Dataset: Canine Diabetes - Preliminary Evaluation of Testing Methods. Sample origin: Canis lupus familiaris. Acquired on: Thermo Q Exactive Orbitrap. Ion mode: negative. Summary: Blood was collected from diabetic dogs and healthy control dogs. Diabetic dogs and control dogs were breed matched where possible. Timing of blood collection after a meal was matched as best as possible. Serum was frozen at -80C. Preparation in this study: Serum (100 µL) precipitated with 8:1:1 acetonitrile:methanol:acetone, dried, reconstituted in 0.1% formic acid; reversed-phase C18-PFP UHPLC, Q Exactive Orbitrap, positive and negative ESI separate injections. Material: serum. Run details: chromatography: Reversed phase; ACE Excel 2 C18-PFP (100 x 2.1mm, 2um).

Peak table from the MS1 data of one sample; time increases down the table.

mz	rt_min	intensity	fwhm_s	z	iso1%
162.041	0.92	1.1e5	3	-	-
240.005	0.92	1.0e5	2	-	-
256.092	0.92	9.9e4	3	-	-
170.991	0.92	8.4e4	3	-	-
148.029	0.92	3.0e5	1	-	-
150.049	0.92	1.8e5	2	1	20
250.033	0.92	1.4e5	3	1	20
283.067	0.92	8.7e4	2	-	-
156.041	0.92	8.0e4	2	-	-
245.024	0.92	7.9e4	2	-	-
209.067	0.92	5.9e5	3	1	8
112.052	0.92	4.8e5	2	-	-
241.131	0.92	4.3e5	2	1	12
291.058	0.92	2.4e5	2	-	-
294.023	0.92	1.4e5	3	-	-
370.100	0.92	1.3e5	2	-	-
275.106	0.92	1.3e5	4	1	20
201.136	0.92	9.3e4	2	-	-
331.126	0.92	8.9e4	2	-	-
114.031	0.92	8.7e4	1	-	-
185.057	0.92	8.2e4	3	-	-
122.025	0.93	9.8e4	2	-	-
184.061	0.93	8.9e4	2	-	-
226.073	0.93	1.3e5	3	-	-
164.986	0.93	9.3e4	2	-	-
233.114	0.93	8.2e4	2	-	-
264.109	0.93	3.7e5	2	-	-
277.020	0.93	2.9e5	2	1	11
343.151	0.93	2.5e5	2	1	16
203.067	0.93	1.5e5	3	-	-
244.046	0.93	1.4e5	3	-	-
172.017	0.93	1.0e5	2	-	-
175.025	0.94	4.5e5	2	1	7
295.030	0.94	3.4e5	2	-	-
318.142	0.94	1.1e5	2	-	-
374.072	0.94	8.8e4	2	-	-
468.031	0.94	8.1e4	3	-	-
293.051	0.94	6.5e5	2	1	10
263.004	0.94	5.3e5	2	1	12
287.002	0.94	1.8e5	2	-	-
279.035	0.94	1.4e5	3	-	-
264.062	0.94	9.6e4	3	-	-
452.066	0.94	9.1e4	3	-	-
501.194	0.95	4.7e5	2	1	21
258.064	0.95	3.7e5	3	1	8
362.070	0.95	2.2e5	3	1	18
274.091	0.95	1.8e5	3	-	-
305.013	0.95	1.8e5	3	-	-
327.123	0.95	1.1e5	2	-	-
367.208	0.95	1.1e5	2	-	-
357.180	0.95	9.9e4	2	-	-
662.299	0.95	8.7e4	1	-	-
111.009	0.95	4.9e5	3	1	5
292.031	0.95	1.6e5	3	-	-
145.014	0.95	1.1e5	4	-	-
334.114	0.95	1.0e5	2	-	-
237.025	0.96	2.8e5	3	-	-
280.140	0.96	2.2e5	3	-	-
334.198	0.96	1.5e5	2	-	-
348.059	0.96	1.5e5	3	-	-
368.083	0.96	1.4e5	3	-	-
342.093	0.96	9.0e4	2	-	-
417.118	0.96	8.5e4	2	-	-
155.046	0.96	3.3e5	2	-	-
248.114	0.96	1.2e5	3	-	-
347.109	0.96	1.2e5	2	-	-
289.031	0.96	1.1e5	3	-	-
365.120	0.96	8.1e4	2	-	-
187.022	0.97	1.8e5	5	-	-
231.012	0.97	1.2e5	4	-	-
176.994	0.97	9.3e4	5	-	-
125.036	0.97	8.3e4	3	-	-
83.013	0.97	3.1e5	54	-	-
194.049	0.97	2.7e5	3	-	-
277.995	0.97	9.4e4	3	-	-
155.874	0.97	1.1e5	1	-	-
188.002	0.98	2.8e5	2	-	-
154.996	0.98	9.7e4	6	-	-
102.019	0.98	4.1e5	3	-	-
250.003	0.98	2.6e5	2	1	5
307.054	0.98	1.8e5	3	-	-
188.068	0.98	1.7e5	2	-	-
145.062	0.98	1.4e5	3	-	-
278.063	0.98	1.2e5	2	-	-
253.034	0.98	1.0e5	2	-	-
124.007	0.99	1.5e5	3	-	-
197.808	0.99	2.0e5	2	-	-
195.811	0.99	1.5e5	2	-	-
199.805	0.99	1.1e5	2	-	-
241.823	1.00	3.9e5	3	1	6
218.817	1.00	2.0e5	3	-	-
220.814	1.00	1.9e5	3	-	-
180.879	1.00	1.4e5	11	-	-
264.830	1.00	6.1e5	2	1	7
287.836	1.00	4.1e5	2	1	9
220.040	1.00	1.3e5	2	-	-
229.861	1.00	1.0e5	2	-	-
187.934	1.00	8.1e4	3	-	-
201.136	1.01	4.4e5	2	1	7
169.953	1.01	8.9e4	3	-	-
201.026	1.01	2.5e5	2	-	-
178.880	1.01	2.4e5	10	-	-
158.021	1.01	1.8e5	2	-	-
135.971	1.01	1.4e5	3	-	-
169.905	1.01	1.1e5	3	-	-
205.035	1.01	9.7e4	4	-	-
112.937	1.01	8.7e4	4	-	-
318.992	1.01	8.5e4	4	-	-
115.015	1.02	1.8e5	3	-	-
291.022	1.02	1.8e5	2	-	-
256.991	1.02	2.0e5	3	-	-
231.941	1.02	7.8e4	4	-	-
171.041	1.02	2.8e5	2	1	6
285.070	1.02	1.3e5	3	-	-
198.936	1.02	1.1e5	12	-	-
190.072	1.02	1.1e5	2	-	-
231.052	1.02	1.1e5	3	-	-
241.081	1.03	2.8e5	3	1	10
100.988	1.03	1.5e5	15	-	-
199.011	1.03	9.2e4	2	-	-
185.057	1.03	2.0e5	3	-	-
263.089	1.03	7.7e4	3	-	-
317.110	1.04	2.2e5	2	1	12
227.115	1.04	3.7e5	2	1	9
126.020	1.04	3.8e5	5	1	7
146.939	1.04	1.6e5	11	-	-
187.109	1.05	1.8e5	2	1	12
244.991	1.05	1.7e5	3	-	-
135.019	1.05	7.9e4	4	-	-
260.089	1.06	5.6e5	3	1	13
190.928	1.06	2.4e5	11	-	-
128.010	1.06	8.1e4	2	-	-
298.917	1.06	1.5e5	5	1	19
322.898	1.06	1.4e5	13	-	-
216.930	1.06	1.2e5	12	-	-
173.046	1.06	9.6e4	2	-	-
188.913	1.07	1.8e5	13	-	-
152.996	1.07	1.2e5	2	-	-
258.023	1.07	1.2e5	2	-	-
204.004	1.07	8.2e4	3	-	-
163.025	1.07	5.6e5	3	1	7
293.081	1.07	2.0e5	3	1	14
84.990	1.07	1.5e5	19	-	-
214.033	1.07	1.3e5	3	-	-
116.035	1.07	1.2e5	4	-	-
139.051	1.08	2.3e5	2	-	-
196.073	1.08	5.8e5	2	1	11
264.965	1.08	1.9e5	4	-	-
275.981	1.08	9.9e4	4	-	-
115.004	1.08	3.6e5	4	-	-
134.018	1.08	3.0e5	4	-	-
247.093	1.08	1.6e5	2	-	-
163.061	1.08	1.4e5	7	-	-
234.026	1.09	1.2e5	5	-	-
236.041	1.09	8.8e4	2	-	-
97.004	1.09	1.4e5	4	-	-
98.949	1.09	9.2e4	4	-	-
127.040	1.09	8.2e4	4	-	-
226.918	1.09	7.7e4	10	-	-
114.020	1.10	4.2e5	3	-	-
262.002	1.10	4.0e5	4	-	-
164.836	1.10	2.8e5	6	-	-
225.045	1.10	2.1e5	2	1	13
215.016	1.10	1.8e5	2	1	13
176.056	1.10	1.2e5	3	-	-
222.008	1.10	1.1e5	4	-	-
191.020	1.10	4.3e5	3	1	8
132.995	1.10	3.3e5	3	-	-
155.874	1.10	9.8e4	7	-	-
270.010	1.10	8.6e4	4	-	-
246.029	1.10	4.0e5	4	1	8
148.955	1.10	3.0e5	5	-	-
221.941	1.10	2.3e5	5	-	-
184.059	1.10	1.3e5	4	-	-
96.009	1.10	1.2e5	3	-	-
157.025	1.10	8.4e4	3	-	-
185.845	1.11	4.8e5	5	-	-
206.854	1.11	3.0e5	4	-	-
208.851	1.11	1.2e5	3	-	-
187.842	1.11	9.1e4	5	-	-
287.957	1.11	8.1e4	3	-	-
264.951	1.11	8.0e4	2	-	-
172.061	1.11	7.8e4	3	-	-
146.961	1.11	2.3e5	12	-	-
204.980	1.11	1.5e5	10	-	-
114.056	1.11	1.2e5	4	-	-
251.973	1.11	8.4e4	4	-	-
131.999	1.11	8.3e4	4	-	-
126.905	1.11	7.6e4	11	-	-
156.975	1.11	6.1e5	21	-	-
168.981	1.11	4.9e5	2	-	-
218.946	1.11	3.8e5	12	-	-
242.943	1.11	1.6e5	10	-	-
259.986	1.11	8.2e4	4	-	-
210.972	1.11	8.1e4	5	-	-
151.007	1.12	1.3e5	2	-	-
222.946	1.12	8.1e4	12	-	-
250.986	1.12	2.2e5	2	-	-
180.973	1.12	2.0e5	12	-	-
293.049	1.13	1.7e5	2	-	-
222.936	1.13	1.2e5	11	-	-
275.038	1.13	9.1e4	3	-	-
233.028	1.13	1.3e5	1	-	-
248.960	1.13	1.3e5	2	-	-
164.947	1.13	1.2e5	13	-	-
193.950	1.13	8.7e4	2	-	-
161.057	1.13	8.1e4	2	-	-
193.017	1.13	7.9e4	2	-	-
187.022	1.13	3.7e5	2	1	6
226.978	1.13	9.5e4	2	-	-
194.927	1.13	8.0e4	8	-	-
231.012	1.14	2.5e5	2	-	-
248.993	1.14	1.6e5	2	-	-
145.062	1.14	1.4e5	3	-	-
103.004	1.14	3.8e5	7	-	-
176.993	1.14	1.5e5	2	-	-
189.004	1.14	1.3e5	4	-	-
240.928	1.14	8.8e4	10	-	-
172.940	1.14	1.8e5	12	-	-
262.936	1.15	3.0e5	13	-	-
202.941	1.15	1.9e5	15	-	-
186.965	1.15	1.5e5	22	-	-
418.903	1.15	1.3e5	12	-	-
150.963	1.15	8.8e4	12	-	-
198.936	1.15	8.7e4	2	-	-
169.062	1.16	4.1e5	3	-	-
155.010	1.16	3.6e5	3	-	-
208.954	1.16	8.7e4	1	-	-
203.067	1.17	2.7e5	3	-	-
235.039	1.17	2.4e5	2	-	-
111.020	1.17	1.8e5	2	-	-
236.060	1.17	9.1e4	2	-	-
158.046	1.17	2.6e5	2	-	-
88.965	1.17	2.4e5	23	-	-
270.944	1.17	9.0e4	6	-	-
146.046	1.17	4.9e5	3	-	-
88.935	1.17	4.1e5	1	-	-
115.040	1.17	3.7e5	16	-	-
161.009	1.17	1.8e5	2	-	-
174.088	1.17	1.8e5	2	-	-
158.015	1.17	1.1e5	3	-	-
262.972	1.18	4.2e5	6	-	-
176.056	1.18	1.4e5	1	-	-
270.091	1.18	1.1e5	3	-	-
203.104	1.18	1.1e5	2	-	-
173.093	1.18	1.0e5	1	-	-
89.076	1.18	7.6e4	1	-	-
188.093	1.18	2.4e5	1	-	-
368.120	1.18	2.1e5	1	-	-
89.113	1.18	2.0e5	2	-	-
92.007	1.18	1.8e5	31	-	-
74.024	1.18	1.2e5	3	-	-
217.083	1.18	1.2e5	1	-	-
228.049	1.18	1.2e5	1	-	-
208.983	1.18	1.1e5	4	-	-
264.012	1.18	1.3e5	3	-	-
224.999	1.18	1.2e5	3	-	-
268.978	1.18	1.1e5	3	-	-
202.005	1.18	1.0e5	1	-	-
306.998	1.19	2.6e5	5	-	-
232.939	1.19	2.6e5	5	-	-
267.072	1.19	1.4e5	3	-	-
112.004	1.19	8.2e4	2	-	-
129.017	1.19	5.8e5	5	-	-
306.962	1.19	2.4e5	6	-	-
231.031	1.19	1.1e5	2	-	-
307.035	1.20	4.8e5	5	-	-
269.025	1.20	2.0e5	5	-	-
103.015	1.20	1.7e5	36	-	-
278.981	1.20	1.5e5	5	-	-
313.052	1.20	9.6e4	1	-	-
323.007	1.20	8.2e4	2	-	-
258.059	1.20	1.2e5	1	-	-
202.978	1.20	1.1e5	3	-	-
117.039	1.20	1.1e5	1	-	-
178.884	1.20	8.3e4	2	-	-
208.974	1.21	3.6e5	6	-	-
246.005	1.21	1.4e5	2	-	-
124.007	1.21	1.0e5	1	-	-
96.969	1.21	6.1e5	427	-	-
203.014	1.21	3.4e5	5	-	-
258.096	1.21	3.1e5	2	-	-
148.980	1.21	2.7e5	6	-	-
253.094	1.21	2.1e5	2	-	-
203.104	1.21	2.0e5	2	-	-
220.976	1.21	1.5e5	5	-	-
245.027	1.21	1.4e5	2	-	-
82.954	1.21	1.2e5	2	-	-
214.070	1.21	1.2e5	1	-	-
313.004	1.21	1.1e5	4	-	-
231.967	1.21	8.7e4	3	-	-
71.013	1.21	5.3e5	4	-	-
115.004	1.21	2.7e5	4	-	-
188.949	1.21	2.3e5	7	-	-
115.021	1.21	2.1e5	5	-	-
100.988	1.21	2.0e5	14	-	-
144.030	1.21	1.9e5	3	-	-
98.024	1.21	1.8e5	19	-	-
350.952	1.21	1.6e5	1	-	-
173.093	1.21	1.5e5	2	-	-
264.965	1.22	3.8e5	2	-	-
244.991	1.22	3.7e5	3	-	-
330.996	1.22	1.7e5	3	-	-
126.998	1.22	1.2e5	2	-	-
88.040	1.22	5.6e5	2	-	-
125.001	1.22	3.8e5	4	-	-
251.077	1.22	3.3e5	4	-	-
128.035	1.22	2.4e5	4	-	-
243.060	1.22	1.9e5	2	-	-
235.046	1.22	1.3e5	1	-	-
303.131	1.22	1.2e5	1	-	-
167.023	1.22	1.1e5	2	-	-
232.975	1.22	3.8e5	7	-	-
178.994	1.22	2.6e5	5	-	-
221.012	1.22	2.6e5	4	-	-
148.007	1.22	1.7e5	1	-	-
346.111	1.22	1.7e5	1	-	-
188.056	1.22	1.5e5	1	-	-
375.022	1.22	1.2e5	3	-	-
188.093	1.22	6.4e5	2	-	-
368.120	1.22	6.0e5	2	1	18
217.083	1.22	5.5e5	1	-	-
90.992	1.22	5.4e5	324	-	-
173.009	1.22	2.6e5	2	-	-
176.056	1.22	1.8e5	3	-	-
314.101	1.22	1.7e5	1	-	-
240.146	1.22	1.6e5	2	-	-
390.138	1.22	1.2e5	2	-	-
390.101	1.22	1.1e5	1	-	-
254.034	1.22	8.0e4	2	-	-
210.088	1.23	2.1e5	1	-	-
112.004	1.23	1.2e5	5	-	-
84.009	1.23	1.6e5	7	-	-
163.061	1.23	9.3e4	2	-	-
96.009	1.23	8.0e4	18	-	-
191.020	1.23	6.0e5	4	1	9
234.135	1.23	2.3e5	1	-	-
130.015	1.23	1.8e5	17	-	-
178.920	1.23	8.2e4	3	-	-
147.030	1.24	4.7e5	6	-	-
324.093	1.24	3.6e5	2	1	13
208.954	1.24	9.9e4	3	-	-
89.076	1.24	1.2e5	1	-	-
169.062	1.25	3.9e5	2	-	-
218.982	1.25	5.0e5	8	1	6
169.018	1.25	2.0e5	3	-	-
178.054	1.25	1.1e5	2	-	-
165.023	1.25	3.6e5	3	1	7
222.936	1.26	1.3e5	18	-	-
299.086	1.26	9.9e4	3	-	-
133.051	1.27	2.0e5	3	1	6
277.067	1.27	3.2e5	3	-	-
299.050	1.28	1.1e5	3	-	-
307.115	1.29	2.3e5	3	1	13
89.075	1.29	1.1e5	1	-	-
192.034	1.29	2.0e5	4	-	-
285.107	1.29	1.3e5	3	-	-
329.097	1.29	7.6e4	3	1	14
92.007	1.30	1.5e5	2	-	-
146.046	1.31	6.4e5	3	-	-
178.054	1.31	1.1e5	3	-	-
197.808	1.32	1.9e5	4	-	-
255.822	1.32	9.7e4	4	-	-
311.026	1.32	7.8e4	3	-	-
221.030	1.32	2.6e5	4	-	-
351.057	1.32	1.4e5	4	-	-
184.036	1.32	1.1e5	2	-	-
257.819	1.32	9.4e4	3	-	-
195.811	1.33	1.4e5	6	-	-
199.805	1.33	9.1e4	5	-	-
145.025	1.33	3.2e5	5	-	-
169.018	1.34	1.8e5	6	-	-
180.034	1.34	1.7e5	5	-	-
291.083	1.35	3.5e5	3	1	13
111.020	1.35	3.9e5	3	1	5
245.078	1.35	2.6e5	3	1	13
335.073	1.35	1.5e5	3	1	13
197.022	1.36	1.3e5	25	-	-
92.928	1.36	1.1e5	33	-	-
144.030	1.36	1.0e5	6	-	-
94.925	1.36	7.8e4	18	-	-
281.054	1.37	3.5e5	3	1	12
100.988	1.37	1.4e5	8	-	-
133.051	1.37	3.1e5	5	-	-
206.013	1.37	1.6e5	4	-	-
284.018	1.37	8.4e4	4	-	-
178.884	1.37	1.0e5	165	-	-
164.836	1.38	2.3e5	18	-	-
148.955	1.38	2.0e5	7	-	-
293.974	1.38	1.3e5	4	-	-
260.021	1.38	1.2e5	3	-	-
321.991	1.38	1.1e5	4	-	-
206.002	1.38	8.6e4	3	-	-
117.056	1.39	1.2e5	36	-	-
273.917	1.39	7.6e4	3	-	-
278.001	1.39	3.5e5	4	-	-
102.957	1.39	2.6e5	31	-	-
164.039	1.39	2.0e5	9	-	-
210.972	1.39	1.2e5	4	-	-
97.004	1.39	1.1e5	4	-	-
